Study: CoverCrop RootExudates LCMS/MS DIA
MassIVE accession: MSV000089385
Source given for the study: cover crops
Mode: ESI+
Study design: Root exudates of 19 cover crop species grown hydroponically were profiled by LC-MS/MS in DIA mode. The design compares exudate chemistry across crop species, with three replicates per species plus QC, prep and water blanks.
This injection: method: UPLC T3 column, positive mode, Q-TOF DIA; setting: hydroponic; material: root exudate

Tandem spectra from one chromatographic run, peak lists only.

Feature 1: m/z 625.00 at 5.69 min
mz_values: [114.0916, 149.0237, 165.0701, 183.0804, 194.0980, 198.1045, 207.0672, 208.1118, 210.1491, 211.1117, 223.1131, 226.1230, 241.1234, 262.1597, 279.1754, 280.1719, 282.1858, 283.1713, 296.2014, 297.2026, 301.1800, 312.1963, 312.3756, 313.1994, 329.1753, 337.1785, 364.1679, 366.1730, 417.2116, 469.1117, 475.2521, 560.3086, 560.8112, 577.3947, 589.3195, 618.4575]
intensity_values: [9, 3, 3, 4, 3, 7, 3, 8, 3, 5, 11, 8, 6, 8, 5, 6, 3, 4, 11, 3, 10, 100, 3, 21, 8, 7, 11, 6, 5, 4, 4, 10, 5, 3, 8, 3]

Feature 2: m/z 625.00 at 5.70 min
mz_values: [114.0916, 149.0232, 165.0702, 183.0804, 198.1040, 207.0676, 208.1117, 210.1484, 211.1115, 223.1124, 226.1231, 240.1383, 241.1236, 262.1593, 279.1751, 280.1721, 282.1852, 296.2010, 297.1984, 301.1803, 312.1960, 313.1987, 329.1744, 337.1779, 364.1673, 366.1690, 412.2846, 417.2106, 419.2620, 469.1104, 475.2516, 560.3085, 564.3885, 577.3949, 589.3188, 618.4539]
intensity_values: [14, 5, 5, 6, 11, 5, 10, 4, 7, 16, 12, 4, 11, 8, 9, 6, 5, 17, 4, 9, 100, 22, 8, 12, 15, 6, 4, 6, 4, 7, 5, 7, 7, 5, 10, 6]

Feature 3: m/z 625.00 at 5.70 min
mz_values: [114.0921, 149.0241, 165.0706, 183.0813, 198.1044, 207.0679, 208.1116, 210.1490, 211.1124, 213.1248, 223.1126, 226.1233, 237.0764, 237.1277, 241.1237, 262.1595, 279.1758, 280.1733, 282.1864, 296.2018, 297.2014, 301.1815, 312.1965, 313.1980, 329.1760, 337.1784, 364.1680, 412.2841, 417.2117, 469.1124, 475.2530, 479.1912, 564.3901, 577.3947, 589.3188, 618.4559]
intensity_values: [27, 10, 9, 12, 25, 9, 17, 8, 15, 7, 34, 21, 9, 7, 23, 8, 19, 8, 12, 32, 7, 9, 100, 24, 8, 26, 19, 7, 7, 18, 7, 7, 18, 11, 15, 10]

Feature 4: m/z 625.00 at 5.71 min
mz_values: [114.0916, 149.0243, 165.0701, 183.0805, 198.1045, 199.1084, 207.0652, 208.1114, 210.1487, 211.1124, 213.1261, 221.0972, 223.1125, 224.1162, 226.1232, 228.1609, 237.0757, 237.1280, 241.1231, 279.1763, 282.1851, 296.2009, 297.2029, 312.1963, 313.1970, 337.1780, 338.1820, 364.1679, 412.2844, 469.1107, 479.1920, 564.3902, 571.3217, 577.3947, 589.3187, 618.4525]
intensity_values: [60, 26, 22, 30, 64, 15, 16, 34, 17, 38, 17, 19, 91, 18, 45, 16, 24, 22, 60, 47, 16, 60, 18, 100, 21, 73, 16, 21, 19, 48, 17, 34, 17, 33, 22, 17]

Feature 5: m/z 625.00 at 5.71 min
mz_values: [114.0917, 149.0233, 152.0623, 165.0711, 183.0804, 197.0971, 198.1040, 199.1098, 207.0681, 208.1121, 210.1478, 211.1124, 213.1252, 221.0955, 223.1125, 224.1164, 226.1230, 228.1608, 236.1194, 237.0764, 237.1265, 241.1230, 279.1752, 296.2008, 312.1967, 337.1778, 338.1815, 412.2845, 463.2880, 469.1102, 475.2511, 479.1873, 564.3889, 577.3939]
intensity_values: [64, 23, 16, 25, 35, 20, 69, 18, 21, 31, 17, 43, 19, 18, 100, 21, 45, 15, 14, 18, 24, 71, 55, 63, 43, 88, 16, 15, 14, 35, 17, 21, 20, 46]

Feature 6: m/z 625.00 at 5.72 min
mz_values: [114.0916, 149.0231, 152.0627, 153.0694, 165.0706, 183.0809, 197.0973, 198.1040, 199.1099, 207.0675, 208.1107, 210.1484, 211.1116, 213.1262, 221.0972, 223.1120, 224.1165, 226.1226, 237.1264, 241.1227, 279.1747, 296.2004, 297.1891, 312.1964, 313.1814, 337.1776, 338.1831, 340.2284, 341.2415, 420.2333, 469.1111, 475.2512, 479.1875, 515.2257, 577.3932, 578.3963]
intensity_values: [57, 21, 18, 15, 26, 34, 27, 72, 18, 17, 30, 18, 41, 20, 20, 100, 24, 38, 21, 71, 52, 51, 18, 16, 24, 87, 19, 15, 16, 16, 18, 15, 23, 35, 51, 16]

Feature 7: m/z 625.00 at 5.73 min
mz_values: [114.0917, 149.0236, 152.0618, 153.0689, 165.0701, 183.0806, 197.0963, 198.1040, 199.1089, 207.0670, 208.1125, 210.1479, 211.1121, 213.1260, 221.0963, 223.1125, 224.1164, 225.0925, 226.1229, 237.1266, 241.1229, 279.1753, 285.1851, 296.2011, 297.1929, 313.1804, 337.1781, 338.1814, 340.2276, 341.2375, 420.2333, 479.1895, 515.2251, 516.2299, 577.3935, 582.3205]
intensity_values: [55, 23, 19, 15, 24, 32, 38, 71, 16, 17, 21, 16, 38, 18, 17, 100, 19, 24, 33, 21, 70, 52, 19, 47, 19, 35, 87, 15, 46, 21, 19, 16, 68, 19, 48, 22]

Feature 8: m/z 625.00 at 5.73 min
mz_values: [114.0916, 149.0236, 152.0621, 165.0702, 183.0805, 197.0961, 198.1038, 199.1083, 207.0684, 208.1115, 211.1119, 213.1256, 223.1122, 224.1167, 225.0913, 226.1236, 237.1271, 241.1230, 279.1747, 285.1851, 296.2012, 297.1888, 313.1801, 315.1893, 337.1776, 340.2278, 341.2340, 351.1573, 414.2989, 420.2321, 479.1885, 515.2252, 516.2291, 577.3934, 582.3215, 582.8232]
intensity_values: [42, 20, 16, 19, 27, 35, 61, 15, 15, 18, 33, 18, 87, 18, 24, 26, 17, 62, 44, 21, 35, 15, 37, 16, 75, 100, 31, 17, 17, 16, 18, 74, 20, 33, 34, 16]

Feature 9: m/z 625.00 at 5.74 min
mz_values: [114.0916, 149.0242, 152.0622, 165.0700, 183.0807, 197.0963, 198.1041, 199.1097, 207.0683, 208.1113, 211.1125, 213.1261, 223.1126, 224.1160, 225.0921, 226.1228, 237.1270, 241.1233, 279.1752, 285.1855, 296.2015, 297.1943, 310.1806, 311.1982, 313.1804, 337.1785, 340.2279, 341.2330, 351.1568, 414.3000, 479.1888, 515.2257, 516.2288, 577.3942, 582.3225, 582.8234]
intensity_values: [22, 14, 8, 12, 15, 16, 35, 8, 9, 12, 18, 10, 47, 10, 11, 13, 10, 34, 25, 9, 18, 8, 11, 10, 16, 44, 100, 27, 14, 11, 12, 32, 8, 15, 30, 16]

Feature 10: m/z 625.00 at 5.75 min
mz_values: [114.0915, 149.0238, 152.0626, 165.0704, 183.0810, 197.0968, 198.1039, 207.0673, 208.1118, 211.1118, 213.1264, 223.1124, 224.1162, 226.1230, 237.1281, 241.1231, 279.1751, 296.2009, 297.1923, 310.1809, 311.1911, 313.1817, 315.1892, 337.1779, 338.1826, 340.2274, 341.2325, 351.1567, 414.3015, 425.2448, 479.1896, 515.2250, 577.3933, 582.3218, 582.8229, 583.3259]
intensity_values: [15, 11, 6, 8, 12, 9, 23, 6, 8, 12, 7, 33, 7, 9, 7, 26, 19, 11, 6, 24, 9, 7, 6, 30, 6, 100, 25, 13, 7, 7, 9, 12, 9, 31, 17, 7]

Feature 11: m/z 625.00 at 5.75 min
mz_values: [114.0916, 149.0234, 152.0624, 165.0699, 183.0806, 198.1042, 199.1106, 207.0673, 208.1120, 211.1116, 213.0915, 213.1266, 221.0963, 223.1120, 224.1161, 226.1234, 237.1269, 241.1229, 279.1755, 296.2014, 297.1935, 310.1805, 311.1851, 315.1900, 330.2065, 337.1777, 338.1838, 340.2274, 341.2317, 351.1572, 425.2441, 479.1888, 577.3943, 582.3217, 582.8229, 583.3238]
intensity_values: [12, 9, 5, 7, 10, 20, 5, 5, 6, 10, 5, 6, 5, 28, 6, 7, 7, 23, 18, 9, 5, 82, 21, 5, 13, 27, 6, 100, 25, 12, 6, 7, 5, 29, 14, 6]

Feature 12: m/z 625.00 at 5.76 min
mz_values: [114.0918, 149.0237, 165.0695, 183.0807, 191.0746, 194.0971, 198.1043, 207.0676, 208.1118, 211.1126, 213.1271, 221.0967, 223.1124, 224.1168, 226.1231, 237.1266, 241.1226, 279.1755, 295.1574, 296.2012, 297.1929, 310.1807, 310.3592, 311.1842, 312.1901, 330.2069, 331.2098, 337.1779, 338.1834, 340.2275, 341.2324, 351.1574, 479.1898, 582.3221, 582.8236, 618.4565]
intensity_values: [6, 4, 3, 5, 2, 3, 10, 2, 3, 5, 3, 3, 15, 3, 3, 3, 11, 9, 4, 4, 2, 100, 4, 23, 4, 14, 3, 14, 3, 39, 10, 5, 3, 9, 5, 3]

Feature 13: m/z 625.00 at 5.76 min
mz_values: [114.0914, 149.0237, 152.0620, 165.0698, 183.0806, 191.0750, 192.0819, 194.0964, 198.1043, 199.1096, 207.0691, 211.1120, 213.1264, 221.0960, 223.1123, 224.0708, 224.1154, 226.1236, 237.1269, 241.1227, 279.1754, 295.1573, 296.2012, 310.1805, 311.1853, 330.2066, 331.2093, 337.1777, 338.1827, 340.2276, 341.2320, 351.1573, 582.3207, 582.8242, 589.3161, 618.4559]
intensity_values: [5, 4, 3, 4, 5, 3, 3, 3, 10, 3, 3, 5, 3, 2, 15, 3, 3, 3, 3, 12, 9, 7, 4, 100, 22, 23, 5, 15, 3, 24, 6, 3, 5, 2, 3, 3]

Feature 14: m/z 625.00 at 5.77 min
mz_values: [114.0917, 149.0243, 152.0629, 165.0696, 183.0809, 191.0749, 194.0968, 198.1042, 199.1096, 207.0685, 211.1122, 213.1271, 221.0960, 223.1121, 224.0714, 224.1164, 226.1233, 229.0483, 237.1271, 241.1228, 279.1759, 280.2059, 295.1581, 296.2003, 310.1805, 311.1842, 312.1935, 315.1876, 330.2067, 331.2100, 337.1779, 338.1822, 340.2274, 341.2338, 409.2489, 589.3179]
intensity_values: [3, 2, 2, 2, 3, 2, 2, 6, 2, 2, 3, 2, 2, 9, 2, 2, 2, 2, 2, 8, 6, 2, 5, 2, 100, 20, 2, 2, 16, 3, 10, 2, 7, 2, 2, 2]

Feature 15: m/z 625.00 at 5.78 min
mz_values: [114.0915, 149.0239, 152.0620, 165.0700, 183.0806, 191.0757, 198.1042, 199.1096, 207.0686, 211.1125, 213.1266, 221.0969, 223.1122, 224.1165, 226.1231, 229.0481, 237.1271, 241.1230, 279.1758, 280.2064, 295.1576, 296.2006, 306.2223, 310.1808, 310.3591, 311.1840, 312.1898, 315.1881, 330.2069, 331.2102, 337.1779, 338.1821, 340.2281, 409.2490, 435.1263, 589.3188]
intensity_values: [5, 2, 2, 3, 4, 2, 9, 2, 2, 5, 3, 2, 13, 3, 2, 3, 3, 12, 8, 3, 5, 3, 3, 100, 4, 23, 3, 3, 18, 4, 16, 3, 4, 4, 2, 3]

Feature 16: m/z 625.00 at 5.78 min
mz_values: [114.0920, 149.0236, 152.0619, 165.0699, 183.0806, 198.1042, 199.1100, 207.0681, 211.1117, 213.1275, 221.0961, 223.1125, 224.1163, 226.1237, 229.0478, 237.1274, 241.1225, 242.1264, 279.1760, 280.2056, 295.1578, 296.2007, 306.2217, 310.1804, 310.3589, 311.1838, 312.1914, 315.1873, 330.2068, 331.2090, 337.1778, 338.1819, 409.2494, 435.1271, 575.8930, 589.3192]
intensity_values: [8, 4, 3, 5, 7, 14, 4, 4, 8, 6, 3, 21, 4, 3, 5, 5, 19, 3, 15, 4, 4, 4, 5, 100, 3, 20, 3, 6, 18, 4, 29, 6, 5, 4, 3, 5]

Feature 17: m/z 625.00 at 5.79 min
mz_values: [114.0917, 149.0237, 152.0620, 165.0700, 183.0803, 198.1041, 199.1093, 207.0673, 211.1120, 213.1269, 221.0966, 223.1123, 224.1166, 229.0475, 237.1273, 241.1225, 242.1266, 244.1693, 279.1754, 296.2007, 297.1879, 306.2219, 310.1803, 311.1833, 315.1858, 330.2061, 337.1770, 338.1829, 395.2330, 409.2494, 435.1268, 479.1892, 513.1368, 575.8919, 576.3930, 589.3187]
intensity_values: [20, 9, 7, 10, 11, 25, 6, 10, 18, 12, 6, 40, 8, 12, 10, 38, 6, 7, 27, 7, 6, 8, 100, 21, 12, 21, 57, 12, 8, 7, 9, 6, 8, 9, 7, 7]

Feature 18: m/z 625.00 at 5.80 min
mz_values: [114.0919, 149.0239, 152.0617, 165.0694, 183.0805, 197.0967, 198.1041, 199.1100, 207.0667, 210.1493, 211.1117, 213.1272, 223.1122, 224.1160, 229.0484, 237.1274, 241.1226, 244.1696, 279.1748, 306.2228, 310.1805, 311.1837, 313.1805, 315.1852, 330.2077, 337.1381, 337.1758, 338.1805, 395.2333, 435.1268, 463.2872, 479.1897, 513.1368, 519.2778, 575.8921, 576.3933]
intensity_values: [53, 24, 14, 20, 20, 16, 42, 12, 22, 15, 36, 18, 68, 12, 25, 17, 64, 17, 45, 13, 100, 21, 13, 32, 22, 17, 98, 20, 24, 18, 15, 14, 35, 21, 26, 17]

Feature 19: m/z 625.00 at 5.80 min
mz_values: [112.1127, 114.0918, 149.0233, 165.0704, 197.0957, 198.1034, 207.0665, 210.1488, 211.1119, 221.1306, 223.1124, 228.1606, 229.0475, 241.1231, 244.1700, 279.1751, 303.2065, 310.1809, 313.1812, 315.1848, 337.1382, 337.1580, 337.1814, 351.1568, 395.2338, 463.2877, 479.1900, 513.1378, 514.1411, 519.2787, 534.3783, 535.3833, 575.8919, 576.3937, 604.3339, 604.8362]
intensity_values: [22, 100, 37, 25, 38, 44, 35, 31, 65, 26, 69, 25, 29, 69, 23, 51, 36, 77, 23, 48, 58, 87, 43, 25, 33, 33, 27, 97, 22, 50, 66, 24, 50, 32, 53, 24]

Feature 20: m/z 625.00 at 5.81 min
mz_values: [114.0917, 149.0239, 197.0964, 198.1035, 207.0662, 210.1484, 211.1119, 221.1296, 223.1118, 225.0916, 241.1228, 279.1758, 303.2072, 310.1803, 312.1960, 313.1810, 315.1631, 315.1808, 337.1433, 337.1816, 338.1451, 341.1722, 351.1568, 377.2346, 442.2473, 463.2866, 479.1911, 513.1365, 514.1416, 519.2777, 534.3783, 535.3827, 575.8928, 576.3931, 604.3333, 604.8367]
intensity_values: [55, 20, 30, 15, 14, 16, 31, 21, 18, 17, 16, 13, 29, 21, 12, 15, 16, 13, 100, 12, 18, 14, 24, 16, 14, 16, 12, 61, 12, 21, 65, 23, 26, 17, 41, 24]

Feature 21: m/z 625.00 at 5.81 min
mz_values: [114.0919, 149.0236, 152.0623, 153.0689, 197.0966, 198.1026, 207.0661, 210.1476, 211.1126, 221.1298, 222.1280, 225.0910, 227.0713, 303.2068, 310.1812, 313.1825, 315.1650, 337.1424, 338.1451, 341.1724, 351.1575, 377.2347, 392.2593, 442.2460, 453.2389, 463.2880, 513.1375, 514.1410, 519.2794, 534.3789, 535.3832, 575.8945, 576.3943, 604.3348, 604.8365, 605.3373]
intensity_values: [37, 13, 11, 9, 34, 10, 10, 10, 22, 19, 15, 17, 10, 26, 11, 12, 19, 100, 18, 14, 28, 17, 9, 14, 9, 13, 56, 14, 11, 51, 15, 19, 11, 49, 29, 13]

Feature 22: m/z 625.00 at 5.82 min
mz_values: [114.0921, 133.0867, 149.0242, 152.0621, 197.0970, 207.0665, 210.1488, 211.1122, 221.1298, 222.1278, 225.0912, 227.0707, 299.2009, 303.2074, 310.1811, 315.1633, 337.1419, 338.1453, 341.1729, 351.1581, 377.2354, 392.2579, 442.2462, 453.2397, 461.2377, 463.2881, 467.2559, 513.1373, 514.1414, 534.3792, 535.3842, 575.8929, 576.3939, 604.3351, 604.8370, 605.3373]
intensity_values: [32, 9, 12, 8, 36, 8, 9, 19, 15, 16, 18, 11, 12, 23, 9, 18, 100, 20, 14, 27, 19, 10, 15, 9, 9, 11, 10, 67, 15, 31, 10, 14, 9, 57, 33, 12]

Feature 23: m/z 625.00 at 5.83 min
mz_values: [114.0916, 149.0239, 152.0620, 153.0695, 197.0966, 207.0661, 210.1484, 211.1117, 214.0982, 221.1295, 222.1274, 225.0914, 227.0707, 299.2008, 303.2072, 313.1794, 315.1615, 337.1414, 338.1456, 341.1741, 351.1573, 377.2350, 392.2591, 442.2460, 453.2386, 461.2365, 463.2891, 467.2559, 513.1373, 514.1400, 534.3795, 575.8926, 576.3936, 604.3345, 604.8369, 605.3389]
intensity_values: [34, 14, 9, 9, 31, 10, 9, 21, 8, 13, 17, 17, 10, 22, 18, 8, 15, 100, 19, 11, 24, 22, 12, 15, 9, 12, 10, 12, 91, 22, 18, 14, 10, 49, 28, 12]

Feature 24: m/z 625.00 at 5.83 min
mz_values: [114.0919, 149.0238, 197.0958, 207.0663, 210.1487, 211.1123, 214.0991, 215.1061, 222.1282, 225.0912, 229.0484, 244.2061, 246.2432, 269.1187, 299.2014, 303.2074, 309.1107, 313.1810, 315.1628, 337.1419, 338.1449, 351.1575, 365.1221, 377.2352, 392.2579, 412.2843, 442.2456, 461.2362, 463.2888, 467.2552, 513.1369, 514.1405, 575.8934, 576.3956, 604.3342, 604.8369]
intensity_values: [40, 16, 23, 12, 11, 27, 17, 13, 15, 13, 13, 11, 17, 13, 27, 13, 15, 11, 15, 82, 16, 18, 10, 20, 11, 17, 14, 15, 12, 11, 100, 22, 16, 12, 30, 19]

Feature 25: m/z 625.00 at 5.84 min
mz_values: [112.1129, 114.0919, 128.0633, 149.0237, 197.0962, 207.0662, 210.1483, 211.1120, 213.0914, 214.0992, 215.1061, 227.1069, 229.0475, 244.2058, 246.2428, 269.1175, 285.1848, 299.2012, 309.1102, 313.1808, 314.2113, 337.1417, 338.1476, 353.1723, 377.2350, 412.2845, 413.2888, 435.1256, 461.2383, 463.2888, 513.1368, 514.1395, 519.2773, 575.8936, 576.3942, 604.3354]
intensity_values: [14, 62, 15, 26, 21, 22, 19, 43, 25, 47, 34, 14, 27, 17, 40, 33, 54, 34, 42, 28, 20, 68, 15, 14, 16, 56, 16, 18, 18, 19, 100, 22, 17, 25, 19, 25]

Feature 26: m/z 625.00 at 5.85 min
mz_values: [112.1122, 114.0919, 128.0634, 149.0237, 197.0956, 199.0765, 200.0829, 207.0666, 210.1479, 211.1120, 213.0919, 214.0992, 215.1060, 227.1063, 229.0477, 244.2064, 246.2430, 269.1176, 283.1689, 285.1855, 286.1885, 299.2018, 309.1102, 313.1805, 314.2139, 337.1419, 353.1726, 394.2734, 412.2852, 413.2881, 435.1265, 463.2886, 513.1372, 519.2769, 575.8932, 576.3947]
intensity_values: [6, 28, 7, 11, 8, 8, 9, 10, 7, 22, 15, 29, 21, 7, 14, 7, 20, 19, 8, 100, 19, 7, 29, 29, 7, 13, 21, 9, 51, 13, 9, 8, 22, 8, 9, 7]

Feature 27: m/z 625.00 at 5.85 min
mz_values: [112.1125, 114.0915, 128.0627, 149.0235, 152.0621, 169.1016, 197.0959, 199.0755, 199.1112, 200.0828, 207.0662, 210.1486, 211.1121, 213.0919, 214.0989, 215.1063, 227.1065, 229.0479, 246.2425, 269.1178, 283.1698, 285.1854, 285.3563, 286.1889, 309.1101, 313.1802, 314.1864, 353.1725, 354.1762, 394.2743, 412.2844, 413.2878, 435.1258, 463.2888, 513.1368, 519.2754]
intensity_values: [3, 10, 3, 4, 3, 3, 4, 3, 3, 3, 3, 3, 9, 6, 11, 8, 3, 5, 6, 9, 4, 100, 3, 21, 14, 25, 5, 23, 5, 6, 32, 9, 3, 3, 4, 3]

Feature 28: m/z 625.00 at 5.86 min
mz_values: [114.0917, 149.0238, 152.0627, 165.0705, 169.1011, 197.0966, 199.1118, 200.0836, 207.0664, 210.1484, 211.1119, 213.0916, 214.0990, 215.1066, 227.1073, 229.0478, 246.2439, 267.1752, 269.1185, 283.1699, 285.1856, 285.3565, 286.1890, 287.1921, 309.1102, 313.1807, 314.1877, 315.1930, 353.1729, 354.1764, 394.2740, 407.2334, 412.2851, 413.2882, 435.1270, 519.2776]
intensity_values: [5, 2, 2, 2, 2, 4, 3, 2, 2, 2, 6, 2, 5, 4, 2, 2, 2, 2, 4, 2, 100, 4, 22, 3, 6, 25, 6, 2, 27, 5, 5, 2, 28, 8, 2, 2]

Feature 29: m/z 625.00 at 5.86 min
mz_values: [112.1124, 114.0917, 149.0240, 152.0619, 153.0696, 165.0699, 169.1010, 173.0960, 183.0804, 183.1165, 197.0959, 198.1019, 199.1116, 207.0667, 211.1120, 214.0982, 215.1058, 227.1071, 229.0475, 231.1024, 267.1751, 269.1170, 285.1858, 286.1890, 287.1912, 309.1099, 313.1801, 314.1851, 353.1723, 354.1758, 394.2738, 395.2768, 407.2332, 412.2845, 413.2875, 414.2911]
intensity_values: [1, 5, 2, 2, 2, 2, 3, 2, 2, 2, 4, 1, 3, 2, 6, 2, 2, 2, 2, 2, 2, 2, 100, 17, 2, 4, 32, 7, 37, 8, 6, 2, 2, 32, 9, 1]

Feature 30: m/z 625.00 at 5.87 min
mz_values: [112.1124, 114.0917, 149.0237, 152.0622, 153.0696, 165.0705, 169.1009, 173.0965, 183.0805, 183.1170, 197.0962, 198.1024, 199.1118, 207.0674, 211.1122, 227.1067, 231.1027, 267.1750, 285.1848, 286.1887, 287.1912, 309.1106, 313.1805, 314.1848, 315.1900, 353.1725, 354.1763, 394.2739, 395.2789, 407.2335, 412.2847, 413.2883, 519.2770]
intensity_values: [1, 3, 1, 2, 1, 1, 2, 1, 1, 1, 3, 1, 2, 1, 4, 1, 1, 1, 100, 19, 2, 1, 25, 5, 1, 30, 6, 4, 1, 1, 23, 6, 1]

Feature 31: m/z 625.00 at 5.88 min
mz_values: [114.0915, 149.0239, 152.0621, 165.0704, 169.1008, 173.0966, 183.0813, 197.0959, 199.1122, 207.0655, 211.1122, 267.1761, 285.1852, 286.1888, 287.1900, 312.1968, 313.1803, 314.1848, 353.1724, 354.1756, 394.2736, 412.2846, 413.2879, 519.2769]
intensity_values: [3, 1, 1, 1, 1, 1, 1, 2, 2, 1, 4, 1, 100, 19, 1, 1, 20, 4, 23, 5, 3, 17, 5, 1]

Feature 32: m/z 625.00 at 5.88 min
mz_values: [100.1127, 112.1123, 114.0917, 149.0241, 152.0617, 153.0697, 165.0695, 169.1012, 173.0964, 197.0961, 199.1112, 207.0659, 210.1486, 211.1118, 229.0474, 267.1764, 285.1855, 285.3563, 286.1890, 287.1911, 296.2016, 312.1959, 313.1805, 314.1852, 315.1596, 353.1726, 354.1758, 378.2800, 379.2854, 394.2747, 395.2343, 403.1008, 412.2850, 413.2880, 416.3164, 519.2778]
intensity_values: [2, 2, 6, 3, 2, 1, 2, 2, 2, 3, 2, 2, 2, 8, 2, 2, 100, 4, 21, 2, 3, 4, 27, 6, 2, 28, 6, 5, 1, 4, 2, 2, 20, 5, 4, 3]

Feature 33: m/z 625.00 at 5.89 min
mz_values: [112.1123, 114.0916, 133.0865, 149.0235, 152.0618, 197.0960, 207.0660, 210.1486, 211.1118, 212.1148, 228.1603, 229.0473, 285.1854, 286.1888, 296.2006, 307.1933, 312.1958, 313.1810, 314.1861, 315.1622, 322.2177, 353.1726, 354.1761, 378.2793, 379.2829, 394.2745, 395.2336, 403.1009, 412.2848, 413.2874, 416.3158, 417.3183, 479.1894, 507.3147, 519.2773]
intensity_values: [4, 14, 3, 7, 3, 4, 5, 4, 15, 3, 3, 3, 100, 20, 8, 4, 11, 31, 6, 8, 3, 27, 5, 17, 5, 4, 10, 5, 19, 5, 15, 4, 3, 3, 5]

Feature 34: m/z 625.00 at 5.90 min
mz_values: [100.1126, 112.1125, 114.0916, 149.0235, 152.0624, 196.1702, 207.0663, 210.1494, 211.1118, 212.1160, 228.1604, 229.0479, 285.1853, 286.1888, 296.2010, 297.2010, 307.1933, 312.1960, 313.1820, 315.1597, 322.2178, 353.1725, 378.2794, 379.2843, 394.2731, 395.2332, 396.2367, 403.1001, 412.2849, 416.3162, 417.3192, 464.2584, 511.3171, 519.2778, 575.8911]
intensity_values: [9, 9, 39, 20, 8, 7, 17, 12, 41, 9, 8, 11, 100, 19, 30, 8, 17, 33, 37, 21, 16, 27, 65, 19, 8, 42, 10, 14, 25, 60, 15, 11, 9, 12, 7]

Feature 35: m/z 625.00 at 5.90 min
mz_values: [100.1122, 112.1123, 114.0917, 149.0232, 207.0656, 210.1496, 211.1120, 212.1151, 229.0477, 285.1853, 296.2008, 297.2027, 307.1934, 312.1955, 313.1823, 315.1600, 322.2161, 323.2244, 341.2430, 353.1725, 378.2791, 379.2828, 394.2737, 395.2335, 396.2361, 403.1004, 412.2847, 416.3158, 417.3183, 464.2594, 511.3166, 519.2787, 563.3039]
intensity_values: [9, 11, 47, 24, 19, 14, 51, 10, 13, 35, 48, 12, 34, 35, 25, 22, 26, 10, 9, 12, 100, 29, 10, 58, 13, 17, 19, 74, 20, 19, 23, 10, 11]

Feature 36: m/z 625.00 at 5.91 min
mz_values: [100.1122, 114.0915, 149.0236, 196.1696, 207.0657, 210.1491, 211.1115, 212.1160, 229.0471, 239.1297, 277.1491, 285.1849, 296.2007, 297.2027, 307.1931, 312.1956, 313.1819, 315.1598, 322.2172, 323.2219, 378.2791, 379.2832, 394.2739, 395.2326, 396.2389, 403.0996, 412.2848, 416.3153, 417.3191, 418.3285, 464.2585, 511.3168, 512.3201, 557.1628, 563.3029, 605.4244]
intensity_values: [8, 34, 24, 7, 16, 10, 38, 8, 12, 9, 7, 10, 48, 11, 35, 21, 14, 11, 28, 9, 100, 29, 9, 32, 9, 15, 10, 39, 11, 8, 17, 28, 9, 7, 13, 7]

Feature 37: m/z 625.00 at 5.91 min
mz_values: [112.1127, 114.0918, 149.0234, 152.0626, 207.0660, 210.1493, 211.0749, 211.1119, 212.1166, 227.1063, 229.0474, 239.1308, 277.1527, 296.2011, 297.2019, 307.1930, 308.1970, 312.1960, 313.1827, 322.2170, 323.2248, 378.2793, 379.2829, 394.2732, 395.2338, 403.1003, 412.2850, 416.3156, 418.3316, 464.2592, 464.7607, 511.3164, 512.3210, 557.1628, 563.3027, 605.4260]
intensity_values: [6, 31, 28, 7, 17, 9, 8, 36, 7, 6, 14, 8, 6, 53, 13, 34, 8, 15, 11, 29, 9, 100, 27, 7, 17, 19, 8, 19, 12, 14, 6, 32, 10, 20, 13, 8]

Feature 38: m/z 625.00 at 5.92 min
mz_values: [100.1124, 112.1124, 114.0918, 121.0285, 149.0235, 152.0618, 196.0885, 207.0659, 210.1491, 211.0749, 211.1122, 212.1156, 227.1069, 229.0479, 239.1322, 296.2011, 297.1988, 307.1931, 312.1956, 313.1811, 322.2172, 323.2222, 378.2791, 379.2825, 395.2334, 403.0999, 416.3151, 418.3308, 449.2809, 464.2584, 511.3163, 512.3196, 557.1624, 558.1651, 563.3041, 605.4255]
intensity_values: [8, 8, 35, 9, 43, 8, 8, 22, 10, 16, 44, 8, 20, 20, 8, 59, 17, 32, 15, 11, 29, 9, 100, 26, 8, 28, 8, 19, 8, 11, 35, 11, 45, 11, 10, 8]

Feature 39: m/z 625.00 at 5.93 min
mz_values: [114.0917, 121.0288, 149.0236, 152.0622, 165.0698, 193.0500, 196.0878, 207.0662, 210.1492, 211.0753, 211.1120, 212.1156, 227.1071, 228.1106, 228.1607, 229.0477, 241.0856, 296.2010, 297.1868, 297.2049, 307.1933, 312.1967, 313.1816, 315.1614, 322.2172, 357.1674, 378.2796, 379.2840, 396.2204, 403.1000, 412.2851, 418.3308, 470.2903, 511.3168, 557.1630, 558.1672]
intensity_values: [51, 16, 70, 12, 12, 11, 12, 34, 14, 24, 66, 13, 66, 12, 11, 28, 13, 69, 17, 16, 29, 20, 17, 11, 25, 12, 91, 26, 16, 41, 12, 27, 12, 36, 100, 28]

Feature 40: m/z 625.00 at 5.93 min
mz_values: [114.0914, 121.0286, 149.0234, 152.0624, 165.0704, 193.0500, 196.0885, 197.0955, 207.0660, 210.1491, 211.0754, 211.1117, 212.1145, 227.1070, 228.1097, 228.1601, 229.0478, 241.0862, 241.1227, 296.2008, 297.1869, 312.1959, 313.1814, 322.2173, 338.2105, 357.1673, 378.2789, 379.2826, 396.2186, 403.1004, 412.2844, 418.3316, 470.2889, 511.3163, 557.1628, 558.1663]
intensity_values: [36, 11, 47, 10, 9, 9, 9, 10, 21, 11, 16, 52, 10, 73, 11, 9, 18, 16, 11, 40, 22, 14, 13, 9, 13, 11, 31, 9, 19, 25, 11, 13, 9, 12, 100, 26]
